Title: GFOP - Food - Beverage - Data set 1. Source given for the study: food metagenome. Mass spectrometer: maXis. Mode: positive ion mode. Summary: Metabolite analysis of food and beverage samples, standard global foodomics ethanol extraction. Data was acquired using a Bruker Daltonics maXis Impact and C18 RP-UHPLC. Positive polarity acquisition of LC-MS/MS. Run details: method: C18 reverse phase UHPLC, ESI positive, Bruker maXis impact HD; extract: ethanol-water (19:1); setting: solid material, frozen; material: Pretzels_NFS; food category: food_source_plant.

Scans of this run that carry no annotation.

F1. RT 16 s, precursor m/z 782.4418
mass | 196.8659 | 198.8614 | 254.8233 | 256.8205 | 258.8171 | 314.7794 | 372.7387 | 374.7351 | 430.6967 | 432.6913
Intensity | 24 | 33 | 69 | 100 | 52 | 33 | 50 | 33 | 50 | 46

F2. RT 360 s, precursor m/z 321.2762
mass | 127.0693 | 209.1507 | 210.1517 | 321.2783
Intensity | 5 | 100 | 14 | 18

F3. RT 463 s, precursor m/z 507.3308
mass | 171.0621 | 507.3299
Intensity | 3 | 100

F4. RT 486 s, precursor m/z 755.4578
mass | 69.9211 | 184.0749 | 751.5182 | 752.5289 | 753.5308 | 755.4580
Intensity | 6 | 68 | 12 | 49 | 13 | 100

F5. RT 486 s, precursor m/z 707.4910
mass | 133.0810 | 184.0759 | 247.2074 | 291.2343 | 707.4930
Intensity | 3 | 4 | 2 | 2 | 100

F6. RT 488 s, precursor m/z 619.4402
mass | 331.9564 | 393.9716 | 413.9801 | 415.9703 | 455.9892 | 475.9934 | 477.9918 | 540.0071 | 558.0166 | 619.4418
Intensity | 8 | 17 | 8 | 10 | 13 | 17 | 29 | 74 | 22 | 100

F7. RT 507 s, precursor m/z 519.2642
mass | 307.1115 | 363.1706 | 519.2640
Intensity | 8 | 12 | 100

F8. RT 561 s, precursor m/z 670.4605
mass | 311.2609 | 575.5016 | 576.5142 | 667.4066 | 668.4121 | 670.4595
Intensity | 4 | 10 | 5 | 8 | 4 | 100

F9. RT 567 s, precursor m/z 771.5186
mass | 184.0742 | 185.0837 | 195.0037 | 577.5231 | 578.5228 | 599.5024 | 771.5178
Intensity | 100 | 3 | 73 | 15 | 4 | 6 | 26

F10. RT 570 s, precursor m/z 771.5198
mass | 124.9967 | 184.0736 | 185.0742 | 195.0034 | 577.5184 | 578.5224 | 599.5007 | 771.5214
Intensity | 2 | 100 | 3 | 39 | 8 | 5 | 3 | 16

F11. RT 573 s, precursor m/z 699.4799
mass | 184.0722 | 599.5020 | 699.4768
Intensity | 3 | 4 | 100

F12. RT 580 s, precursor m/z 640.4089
mass | 617.4085 | 617.9208 | 640.4077
Intensity | 6 | 7 | 100

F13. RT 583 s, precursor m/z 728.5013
mass | 184.0730 | 728.5002
Intensity | 22 | 100

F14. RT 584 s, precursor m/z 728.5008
mass | 175.1376 | 184.0731 | 185.0786 | 728.5001
Intensity | 2 | 15 | 2 | 100

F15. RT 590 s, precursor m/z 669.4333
mass | 575.5067 | 646.4326 | 646.9296 | 647.4288 | 667.4016 | 669.4330
Intensity | 7 | 5 | 7 | 3 | 14 | 100

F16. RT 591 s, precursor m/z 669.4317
mass | 575.5029 | 646.4260 | 646.9237 | 667.4070 | 669.4321
Intensity | 13 | 9 | 4 | 13 | 100

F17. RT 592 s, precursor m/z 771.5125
mass | 86.0974 | 125.0001 | 184.0738 | 185.0757 | 195.0036 | 577.5219 | 599.5078
Intensity | 1 | 2 | 100 | 4 | 12 | 2 | 1

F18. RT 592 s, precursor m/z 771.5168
mass | 125.0008 | 184.0742 | 185.0768 | 195.0033 | 577.5217 | 771.5161
Intensity | 2 | 100 | 4 | 10 | 2 | 4

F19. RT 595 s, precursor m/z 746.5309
mass | 184.0735 | 265.2535 | 313.2761 | 339.2922 | 447.2933 | 577.5202 | 578.5229 | 603.5358 | 604.5375 | 605.5486
Intensity | 24 | 10 | 9 | 10 | 9 | 100 | 29 | 33 | 20 | 13

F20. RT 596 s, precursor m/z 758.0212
mass | 86.0973 | 184.0741 | 185.0779 | 575.5045 | 576.5074 | 577.5196 | 755.4557 | 756.4564 | 756.5103 | 758.0204
Intensity | 2 | 100 | 6 | 9 | 3 | 9 | 3 | 2 | 3 | 43

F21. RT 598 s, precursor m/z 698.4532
mass | 384.3278 | 575.5035 | 597.4888 | 601.5249 | 675.4479 | 675.9494 | 695.4579 | 698.4526
Intensity | 5 | 7 | 5 | 4 | 9 | 5 | 4 | 100

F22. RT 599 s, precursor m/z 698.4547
mass | 87.0451 | 575.5062 | 578.5163 | 597.4821 | 599.5053 | 675.4462 | 675.9576 | 676.4479 | 695.4681 | 698.4525
Intensity | 3 | 3 | 2 | 3 | 3 | 8 | 6 | 2 | 4 | 100

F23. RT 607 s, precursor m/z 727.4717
mass | 87.0470 | 184.0749 | 704.9706 | 725.4599 | 727.4711
Intensity | 3 | 21 | 4 | 3 | 100

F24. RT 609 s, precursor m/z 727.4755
mass | 184.0740 | 185.0805 | 284.8112 | 627.5214 | 704.4762 | 704.9849 | 705.4693 | 727.4752
Intensity | 6 | 2 | 2 | 2 | 6 | 2 | 2 | 100

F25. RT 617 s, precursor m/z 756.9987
mass | 86.0586 | 184.0735 | 185.0755 | 533.3326 | 575.5058 | 576.5013 | 577.5202 | 734.0013 | 755.4545 | 756.9975
Intensity | 2 | 100 | 4 | 2 | 11 | 2 | 3 | 2 | 7 | 49

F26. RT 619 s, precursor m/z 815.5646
mass | 175.1318 | 184.0738 | 576.5208 | 679.4717 | 815.5615
Intensity | 2 | 7 | 1 | 2 | 100

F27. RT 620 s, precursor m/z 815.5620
mass | 184.0737 | 337.1046 | 447.2883 | 563.3766 | 621.4221 | 679.4640 | 795.5379 | 815.5620
Intensity | 4 | 2 | 2 | 1 | 2 | 1 | 1 | 100

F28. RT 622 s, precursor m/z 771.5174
mass | 125.0003 | 184.0211 | 184.0730 | 185.0774 | 195.0029 | 577.5272 | 578.5238 | 771.5184
Intensity | 2 | 1 | 100 | 5 | 15 | 3 | 2 | 5

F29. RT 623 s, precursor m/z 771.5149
mass | 125.0004 | 184.0733 | 185.0780 | 195.0024 | 577.5211 | 578.5256 | 599.5049 | 771.5168
Intensity | 1 | 100 | 4 | 20 | 3 | 2 | 2 | 3

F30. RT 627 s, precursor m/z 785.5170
mass | 184.0732 | 185.0706 | 207.9995 | 603.5350 | 762.5122 | 763.0179 | 782.5590 | 785.5140
Intensity | 77 | 3 | 3 | 3 | 3 | 2 | 2 | 100

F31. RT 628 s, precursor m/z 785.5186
mass | 87.0459 | 184.0732 | 185.0751 | 207.9999 | 533.3317 | 591.3712 | 599.4911 | 762.5208 | 763.0055 | 785.5142
Intensity | 2 | 38 | 2 | 3 | 1 | 1 | 1 | 4 | 3 | 100

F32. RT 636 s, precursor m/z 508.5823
mass | 203.0400 | 508.5823
Intensity | 2 | 100

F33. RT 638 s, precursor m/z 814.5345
mass | 87.0442 | 184.0693 | 475.2881 | 533.3217 | 649.4112 | 707.4459 | 766.5092 | 791.5339 | 792.0222 | 814.5358
Intensity | 1 | 2 | 2 | 3 | 2 | 2 | 1 | 3 | 2 | 100

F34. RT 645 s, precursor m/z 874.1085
mass | 99.0769 | 283.0210 | 505.3341 | 795.5302 | 872.5912 | 874.1053
Intensity | 2 | 2 | 1 | 2 | 13 | 100

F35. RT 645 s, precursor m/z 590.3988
mass | 310.3149 | 389.2514 | 587.5536 | 588.5533 | 590.4001
Intensity | 5 | 4 | 10 | 4 | 100

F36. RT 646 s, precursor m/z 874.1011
mass | 99.0782 | 117.0887 | 447.3009 | 505.3359 | 621.4196 | 737.5141 | 796.5380 | 844.0478 | 872.5928 | 874.1054
Intensity | 1 | 1 | 2 | 1 | 2 | 1 | 1 | 1 | 7 | 100

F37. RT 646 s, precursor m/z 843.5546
mass | 200.1213 | 417.2502 | 475.2898 | 533.3315 | 591.3458 | 707.4611 | 843.5562
Intensity | 2 | 1 | 1 | 2 | 1 | 3 | 100

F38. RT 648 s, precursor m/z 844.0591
mass | 200.1237 | 475.2950 | 476.2975 | 533.3239 | 591.3717 | 649.4144 | 675.5612 | 820.5526 | 821.0641 | 844.0588
Intensity | 2 | 2 | 2 | 2 | 1 | 2 | 1 | 3 | 1 | 100

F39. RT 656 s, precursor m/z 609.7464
mass | 607.5153 | 609.7490
Intensity | 5 | 100

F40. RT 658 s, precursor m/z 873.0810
mass | 87.0459 | 417.2454 | 649.4107 | 707.4550 | 765.4986 | 823.5463 | 849.5784 | 850.0736 | 870.5948 | 873.0799
Intensity | 2 | 2 | 2 | 2 | 2 | 2 | 3 | 2 | 1 | 100

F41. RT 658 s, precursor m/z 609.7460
mass | 310.3086 | 607.5341 | 609.7480
Intensity | 6 | 4 | 100

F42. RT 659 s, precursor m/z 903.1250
mass | 175.1304 | 389.2505 | 447.3007 | 505.3417 | 737.5052 | 795.5580 | 872.5825 | 873.0919 | 901.6149 | 903.1274
Intensity | 2 | 2 | 2 | 2 | 2 | 2 | 2 | 2 | 7 | 100

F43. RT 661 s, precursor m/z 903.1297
mass | 215.1526 | 389.2537 | 447.2910 | 563.3695 | 621.4233 | 679.4691 | 737.5048 | 738.5019 | 901.6055 | 903.1258
Intensity | 2 | 2 | 2 | 2 | 2 | 2 | 2 | 2 | 8 | 100

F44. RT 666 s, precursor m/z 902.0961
mass | 87.0452 | 99.0807 | 175.1292 | 591.3689 | 649.4028 | 708.4539 | 765.4961 | 823.5405 | 879.0986 | 902.1022
Intensity | 2 | 2 | 1 | 2 | 1 | 2 | 3 | 2 | 1 | 100

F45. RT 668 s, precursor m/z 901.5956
mass | 258.1660 | 475.2849 | 533.3205 | 649.4166 | 707.4556 | 766.5054 | 879.0895 | 899.1168 | 899.6088 | 901.5972
Intensity | 1 | 2 | 2 | 2 | 2 | 1 | 2 | 1 | 1 | 100

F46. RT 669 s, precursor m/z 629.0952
mass | 447.2893 | 629.0943
Intensity | 5 | 100

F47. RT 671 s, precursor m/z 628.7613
mass | 190.9019 | 447.2971 | 467.8066 | 625.3076 | 628.7605
Intensity | 3 | 2 | 3 | 3 | 100

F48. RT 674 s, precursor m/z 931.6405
mass | 679.4642 | 737.5046 | 929.1561 | 931.6421
Intensity | 3 | 2 | 2 | 100

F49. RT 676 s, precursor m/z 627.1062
mass | 389.2560 | 447.3000 | 563.3749 | 623.3770 | 624.0360 | 624.3807 | 625.3032 | 625.3958
Intensity | 11 | 10 | 9 | 15 | 100 | 47 | 15 | 16

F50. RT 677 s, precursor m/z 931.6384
mass | 200.1258 | 475.2926 | 591.3664 | 592.3839 | 707.4563 | 765.4847 | 907.6130 | 908.1228 | 928.1445 | 931.6331
Intensity | 2 | 2 | 1 | 2 | 2 | 1 | 2 | 1 | 2 | 100

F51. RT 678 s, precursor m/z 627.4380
mass | 313.2066 | 447.2968 | 496.3282 | 591.3733 | 612.7410 | 624.0327 | 624.3777 | 625.3089 | 625.3891
Intensity | 19 | 19 | 19 | 17 | 27 | 100 | 78 | 20 | 49

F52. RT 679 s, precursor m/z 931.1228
mass | 200.1214 | 475.2839 | 533.3365 | 591.3683 | 707.4579 | 765.4976 | 823.5323 | 881.5833 | 928.6431 | 931.1199
Intensity | 2 | 2 | 1 | 2 | 3 | 2 | 2 | 1 | 1 | 100

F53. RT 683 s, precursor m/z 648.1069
mass | 647.4368 | 647.7714 | 648.1083 | 648.2549 | 648.4435
Intensity | 30 | 29 | 86 | 4 | 100

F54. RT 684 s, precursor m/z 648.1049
mass | 447.2905 | 621.4138 | 648.1097
Intensity | 3 | 3 | 100

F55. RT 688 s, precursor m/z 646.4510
mass | 438.2837 | 505.3352 | 563.3823 | 621.4221 | 632.0921
Intensity | 62 | 77 | 68 | 100 | 78

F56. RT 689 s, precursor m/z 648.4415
mass | 380.2413 | 389.2514 | 438.7981 | 447.2954 | 505.3327 | 621.4167 | 632.0941 | 632.4213 | 633.0923 | 648.4399
Intensity | 1 | 1 | 1 | 1 | 1 | 1 | 2 | 2 | 1 | 100

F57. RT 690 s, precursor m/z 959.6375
mass | 475.2920 | 649.4243 | 823.5404 | 853.5780 | 881.5938 | 957.1625 | 959.6406
Intensity | 4 | 3 | 2 | 2 | 2 | 3 | 100

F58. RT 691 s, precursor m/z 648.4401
mass | 186.1276 | 371.2358 | 438.2910 | 496.3305 | 621.4209 | 632.0870 | 632.4296 | 648.4413
Intensity | 1 | 1 | 1 | 1 | 1 | 2 | 1 | 100

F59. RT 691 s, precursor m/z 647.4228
mass | 351.2254 | 371.2445 | 438.2863 | 467.8089 | 496.3286 | 621.4294 | 632.0867 | 632.4225 | 633.1220 | 647.4225
Intensity | 3 | 4 | 4 | 5 | 7 | 4 | 7 | 8 | 4 | 100

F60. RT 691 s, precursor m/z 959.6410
mass | 157.1222 | 475.2874 | 533.3251 | 707.4490 | 823.5406 | 957.1572 | 959.6382
Intensity | 2 | 3 | 2 | 2 | 2 | 2 | 100

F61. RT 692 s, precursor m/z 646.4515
mass | 133.9809 | 389.2527 | 409.2675 | 409.7687 | 429.7945 | 438.2798 | 447.2947 | 467.3056 | 632.4181 | 632.7563
Intensity | 46 | 65 | 94 | 84 | 46 | 47 | 61 | 71 | 100 | 54

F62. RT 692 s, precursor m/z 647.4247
mass | 115.9630 | 389.2509 | 447.2940 | 467.3128 | 475.2870 | 505.3351 | 632.4235 | 632.7553 | 647.4217
Intensity | 4 | 3 | 3 | 4 | 4 | 3 | 8 | 5 | 100

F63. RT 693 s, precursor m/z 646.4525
mass | 313.2007 | 423.2797 | 496.3324 | 632.4284 | 632.7686
Intensity | 41 | 34 | 54 | 100 | 43

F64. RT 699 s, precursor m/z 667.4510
mass | 447.2855 | 651.4390 | 651.7678 | 652.1179 | 667.4500
Intensity | 4 | 5 | 5 | 3 | 100

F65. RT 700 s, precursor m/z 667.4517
mass | 651.4394 | 651.7695 | 667.4498
Intensity | 2 | 4 | 100

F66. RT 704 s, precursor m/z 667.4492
mass | 389.2480 | 452.2865 | 475.2946 | 649.4158 | 651.4451 | 651.7685 | 652.1019 | 652.7742 | 665.5142 | 667.4515
Intensity | 2 | 1 | 1 | 1 | 2 | 3 | 2 | 1 | 1 | 100

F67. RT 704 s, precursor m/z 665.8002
mass | 136.0625 | 380.2461 | 438.2896 | 522.5977 | 650.4142 | 651.4325 | 651.7613 | 652.4472
Intensity | 51 | 68 | 59 | 45 | 46 | 100 | 73 | 45

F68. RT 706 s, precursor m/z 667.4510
mass | 200.1204 | 409.2745 | 438.2862 | 438.7871 | 467.3102 | 554.3742 | 651.4396 | 651.7744 | 652.1085 | 667.4514
Intensity | 1 | 1 | 2 | 1 | 1 | 1 | 2 | 1 | 1 | 100

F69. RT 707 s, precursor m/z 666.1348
mass | 389.2568 | 438.2890 | 646.4288 | 651.7709 | 652.0933
Intensity | 48 | 100 | 64 | 86 | 44

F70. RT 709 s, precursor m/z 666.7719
mass | 409.2678 | 447.2906 | 467.2991 | 495.2639 | 496.3155 | 551.3374 | 646.4418 | 651.4416 | 664.4437 | 666.7732
Intensity | 6 | 8 | 10 | 11 | 9 | 6 | 7 | 7 | 6 | 100

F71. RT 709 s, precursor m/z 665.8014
mass | 136.0625 | 495.2643 | 496.2713 | 551.3257 | 552.3299 | 607.3945 | 608.3926 | 621.4155 | 651.4340 | 663.4631
Intensity | 43 | 100 | 38 | 79 | 43 | 46 | 35 | 27 | 38 | 50

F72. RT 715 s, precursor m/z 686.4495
mass | 667.7774 | 670.7775 | 671.1182 | 671.4489 | 671.7863 | 686.4525
Intensity | 2 | 3 | 6 | 2 | 2 | 100

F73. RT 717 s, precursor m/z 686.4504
mass | 533.3306 | 670.7852 | 671.1265 | 671.4500 | 683.4344 | 686.4545
Intensity | 2 | 3 | 3 | 2 | 3 | 100

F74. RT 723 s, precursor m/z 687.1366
mass | 80.9473 | 158.9605 | 522.5928 | 525.3414 | 559.5183 | 670.7836 | 671.1142 | 684.4526 | 685.4344 | 687.1347
Intensity | 1 | 1 | 2 | 1 | 1 | 2 | 2 | 1 | 8 | 100

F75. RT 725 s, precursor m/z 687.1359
mass | 117.0900 | 216.9240 | 389.2496 | 409.2640 | 438.7826 | 522.5989 | 671.1189 | 679.4626 | 685.4359 | 687.1369
Intensity | 1 | 1 | 1 | 1 | 1 | 1 | 1 | 1 | 7 | 100

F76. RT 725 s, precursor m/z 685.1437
mass | 409.2690 | 496.3283 | 679.4630 | 683.4303
Intensity | 46 | 59 | 43 | 100

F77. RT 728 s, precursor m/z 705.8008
mass | 481.3072 | 649.4283 | 686.7971 | 687.1418 | 687.4694 | 690.4614 | 691.1321 | 705.8011
Intensity | 4 | 4 | 11 | 9 | 8 | 5 | 4 | 100

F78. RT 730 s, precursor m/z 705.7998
mass | 452.2849 | 686.7994 | 687.1384 | 687.4661 | 690.1301 | 690.4694 | 690.7918 | 691.1359 | 705.8003
Intensity | 4 | 6 | 8 | 5 | 4 | 10 | 5 | 3 | 100

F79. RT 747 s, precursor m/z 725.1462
mass | 510.3246 | 522.5964 | 685.4380 | 690.1364 | 706.1403 | 706.4787 | 706.8202 | 709.8121 | 725.1456
Intensity | 4 | 5 | 18 | 4 | 8 | 9 | 8 | 7 | 100

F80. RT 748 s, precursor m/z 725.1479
mass | 685.4333 | 686.4402 | 705.8064 | 706.1560 | 706.4865 | 706.8198 | 707.1527 | 709.8023 | 721.4623 | 725.1464
Intensity | 10 | 6 | 5 | 8 | 12 | 13 | 7 | 7 | 6 | 100

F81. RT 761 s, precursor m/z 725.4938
mass | 135.0000 | 685.4411 | 686.4450 | 725.4980
Intensity | 5 | 11 | 6 | 100
